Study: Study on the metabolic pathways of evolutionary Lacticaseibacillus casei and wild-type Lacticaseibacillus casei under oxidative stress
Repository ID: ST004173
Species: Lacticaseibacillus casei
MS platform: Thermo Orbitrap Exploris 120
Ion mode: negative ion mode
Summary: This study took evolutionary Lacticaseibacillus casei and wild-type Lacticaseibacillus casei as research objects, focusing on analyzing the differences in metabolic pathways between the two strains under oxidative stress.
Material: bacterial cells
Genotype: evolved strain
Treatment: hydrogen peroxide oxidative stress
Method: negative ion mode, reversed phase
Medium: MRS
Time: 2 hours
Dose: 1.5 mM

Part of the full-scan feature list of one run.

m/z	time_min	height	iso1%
366.8677	0.58	5.5e5	-
593.9342	0.58	5.5e5	-
718.8919	0.58	5.3e5	-
259.0639	0.58	5.2e5	-
820.7167	0.58	5.1e5	-
514.0446	0.58	5.0e5	-
738.7534	0.58	5.0e5	-
836.8487	0.58	5.0e5	-
238.0237	0.58	4.9e5	-
174.1015	0.58	4.8e5	-
942.7143	0.58	4.7e5	-
657.1220	0.58	4.7e5	-
812.8876	0.58	4.6e5	-
471.1319	0.58	4.3e5	-
766.9256	0.58	4.1e5	-
424.9886	0.58	4.1e5	-
984.8622	0.58	4.1e5	-
956.6909	0.58	3.9e5	-
409.0146	0.59	3.0e6	-
516.8186	0.59	2.4e6	-
628.9510	0.59	2.2e6	-
560.9639	0.59	1.6e6	-
848.8897	0.59	1.3e6	-
403.1450	0.59	1.1e6	-
448.8312	0.59	1.1e6	-
492.9761	0.59	1.1e6	-
341.0272	0.59	1.0e6	-
712.9118	0.59	8.4e5	-
874.7276	0.59	8.1e5	-
282.9064	0.59	7.4e5	-
296.8826	0.59	6.6e5	-
644.9248	0.59	5.5e5	-
347.2160	0.59	4.8e5	-
453.1594	0.59	4.8e5	-
156.0779	0.59	4.3e5	-
411.0131	0.59	4.0e5	-
335.1573	0.59	2.0e6	-
474.8628	0.59	1.9e6	-
542.8505	0.59	1.4e6	-
459.9463	0.59	1.2e6	-
